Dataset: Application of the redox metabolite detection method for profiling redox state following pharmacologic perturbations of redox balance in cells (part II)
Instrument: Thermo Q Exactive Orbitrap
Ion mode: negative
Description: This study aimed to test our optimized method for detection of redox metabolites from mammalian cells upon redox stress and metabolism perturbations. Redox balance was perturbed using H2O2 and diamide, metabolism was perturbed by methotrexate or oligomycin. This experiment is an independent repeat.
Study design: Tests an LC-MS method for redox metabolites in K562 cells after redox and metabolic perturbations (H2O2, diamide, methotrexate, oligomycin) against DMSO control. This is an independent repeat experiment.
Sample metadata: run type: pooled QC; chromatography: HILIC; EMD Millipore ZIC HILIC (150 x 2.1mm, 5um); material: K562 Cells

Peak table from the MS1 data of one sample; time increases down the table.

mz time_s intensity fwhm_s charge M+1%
285.019 649 1.5e5 10 - -
326.989 649 1.3e5 13 - -
330.871 649 1.3e5 17 - -
476.959 649 1.2e5 4 - -
532.827 649 1.2e5 16 1 33
141.019 649 1.0e5 15 - -
652.803 649 1.0e5 10 - -
193.035 649 1.0e5 20 - -
285.997 649 1.0e5 12 - -
238.977 649 9.9e4 12 - -
367.106 649 9.8e4 8 - -
554.826 649 9.7e4 17 - -
396.993 649 9.7e4 8 - -
314.981 649 9.6e4 15 - -
320.997 649 9.5e4 14 - -
308.992 649 9.5e4 8 - -
159.030 649 9.0e4 13 - -
98.974 649 8.7e4 20 - -
750.780 649 7.3e4 13 - -
379.030 649 6.9e4 12 - -
450.829 649 6.9e4 15 - -
338.990 649 6.6e4 10 - -
133.087 649 6.4e4 162 - -
112.988 649 6.1e4 9 - -
294.928 649 5.2e4 8 - -
320.985 649 4.9e4 10 - -
435.853 649 4.8e4 7 - -
332.031 649 4.8e4 7 - -
646.786 649 4.6e4 17 - -
220.147 649 4.4e4 15 - -
576.808 649 4.2e4 12 - -
378.073 649 4.2e4 7 - -
226.012 649 4.2e4 8 - -
552.802 649 4.0e4 11 - -
454.977 649 3.8e4 9 - -
592.814 649 3.8e4 7 - -
256.910 649 3.7e4 8 - -
475.031 649 3.6e4 9 - -
238.012 649 3.4e4 7 - -
674.784 649 3.4e4 17 - -
321.064 650 3.8e5 10 1 12
365.054 650 1.6e5 11 - -
390.901 650 9.0e4 12 - -
668.768 650 3.7e4 17 - -
136.033 651 4.5e5 20 - -
336.888 651 3.6e5 18 - -
397.080 651 3.5e5 9 1 11
128.997 651 3.4e5 387 - -
174.947 651 3.4e5 17 - -
163.025 651 3.3e5 26 - -
96.960 651 3.1e5 15 - -
334.880 651 2.9e5 16 - -
421.227 651 2.7e5 16 1 26
236.903 651 2.3e5 14 - -
351.038 651 2.1e5 13 - -
125.024 651 2.0e5 13 - -
379.070 651 1.8e5 9 - -
409.146 651 1.7e5 13 - -
314.994 651 1.6e5 14 - -
418.975 651 1.5e5 13 - -
333.028 651 1.5e5 14 1 21
394.068 651 1.2e5 9 - -
235.014 651 1.1e5 14 - -
178.940 651 1.0e5 11 - -
437.178 651 1.0e5 12 - -
386.970 651 9.8e4 8 - -
320.068 651 9.6e4 9 - -
290.037 651 9.2e4 11 - -
396.084 651 9.0e4 8 - -
196.895 651 8.2e4 20 - -
412.958 651 8.2e4 13 - -
456.847 651 7.8e4 20 - -
396.980 651 7.5e4 11 1 36
345.024 651 7.4e4 9 - -
351.058 651 6.9e4 8 - -
177.041 651 6.6e4 13 - -
424.042 651 6.6e4 18 - -
265.148 651 6.2e4 13 - -
370.979 651 5.9e4 9 - -
270.986 651 5.9e4 15 - -
245.028 651 5.6e4 5 - -
393.013 651 5.5e4 14 - -
263.039 651 5.4e4 14 - -
313.997 651 5.4e4 9 - -
358.870 651 5.4e4 11 - -
264.952 651 5.0e4 10 - -
456.833 651 5.0e4 14 - -
350.042 651 4.8e4 13 - -
172.025 651 4.6e4 11 - -
364.057 651 4.1e4 12 - -
232.903 651 4.0e4 17 - -
316.910 651 4.0e4 20 - -
288.918 651 3.9e4 7 - -
501.217 651 3.7e4 15 - -
284.023 651 3.5e4 11 - -
494.957 651 3.4e4 9 - -
339.201 652 1.5e5 19 - -
418.962 652 6.0e4 13 - -
387.011 653 3.4e5 11 - -
170.997 653 2.7e5 33 - -
137.987 653 1.0e5 24 - -
297.153 653 8.4e4 15 - -
487.202 653 5.5e4 10 - -
96.973 653 5.5e4 9 - -
135.045 653 5.4e4 105 - -
146.046 653 5.3e4 17 - -
309.047 653 5.1e4 8 - -
200.986 653 4.6e4 15 - -
554.809 653 4.4e4 15 - -
434.939 653 4.3e4 7 - -
321.047 653 4.2e4 9 - -
314.881 653 4.0e4 13 - -
417.007 653 4.0e4 11 - -
290.000 653 3.6e4 9 - -
299.961 653 3.5e4 9 - -
91.040 653 3.4e4 83 - -
221.119 653 3.4e4 12 - -
203.068 655 1.1e5 13 - -
308.058 655 1.0e5 23 - -
166.044 655 6.0e4 24 - -
309.102 655 5.6e4 21 - -
365.037 655 4.5e4 9 - -
92.022 655 4.1e4 20 - -
152.035 655 4.0e4 11 - -
340.204 655 3.8e4 17 - -
276.895 655 3.3e4 11 - -
497.055 656 5.3e4 11 - -
261.008 657 2.6e5 11 - -
383.027 657 2.2e5 12 1 8
535.037 657 1.6e5 12 1 21
312.464 657 7.8e4 11 2 34
226.997 657 7.4e4 10 - -
502.986 657 5.3e4 9 - -
708.026 657 5.0e4 13 - -
238.898 657 3.8e4 7 - -
75.009 660 3.0e5 72 - -
519.190 660 8.1e4 21 - -
629.252 660 7.9e4 22 1 33
843.879 660 7.0e4 22 - -
648.921 660 6.5e4 22 - -
547.222 660 5.3e4 17 1 13
739.894 660 5.2e4 15 - -
405.009 660 4.3e4 13 - -
100.040 660 4.3e4 24 - -
307.032 660 3.8e4 12 - -
183.103 660 3.4e4 13 - -
745.897 662 1.6e5 26 1 34
636.932 662 6.2e4 14 - -
182.997 662 6.2e4 20 - -
674.928 662 5.8e4 11 2 78
663.896 662 5.3e4 15 - -
603.966 662 3.6e4 14 - -
328.938 663 1.3e5 17 - -
402.996 664 4.7e5 21 1 9
264.474 664 3.4e5 15 - -
723.915 664 3.3e5 22 1 31
545.968 664 2.5e5 19 - -
647.919 664 2.4e5 24 - -
685.011 664 2.0e5 15 1 17
228.997 664 1.9e5 20 - -
415.037 664 1.6e5 14 - -
516.974 664 1.6e5 11 1 26
543.936 664 1.6e5 14 1 6
392.904 664 1.6e5 17 1 19
546.503 664 1.3e5 11 2 42
576.949 664 1.1e5 13 2 40
304.982 664 1.1e5 17 - -
641.915 664 8.2e4 15 1 20
550.942 664 7.5e4 17 - -
272.000 664 6.7e4 13 - -
782.988 664 6.0e4 13 - -
767.881 664 6.0e4 37 - -
294.179 664 5.9e4 9 - -
438.983 664 5.3e4 11 - -
584.938 664 4.9e4 7 - -
538.949 664 4.8e4 8 - -
517.475 664 4.5e4 13 2 92
761.877 664 4.1e4 9 - -
587.940 664 4.1e4 23 2 93
595.493 664 4.0e4 9 - -
547.966 664 4.0e4 17 - -
387.093 664 3.8e4 10 - -
609.013 664 3.8e4 10 - -
282.020 665 4.2e5 12 2 21
134.047 666 3.2e5 37 - -
137.034 666 2.2e5 22 - -
326.974 666 1.4e5 20 - -
152.986 666 1.4e5 13 - -
533.207 666 7.7e4 20 - -
273.025 666 5.6e4 20 - -
96.977 666 4.9e4 44 - -
111.020 666 4.7e4 20 - -
865.858 666 4.2e4 22 - -
557.495 666 4.1e4 10 2 99
535.948 666 3.8e4 11 - -
561.948 667 6.1e4 17 - -
546.970 667 5.0e4 18 - -
289.116 668 2.6e5 11 1 12
422.027 668 2.3e5 12 - -
346.057 668 1.7e5 35 1 14
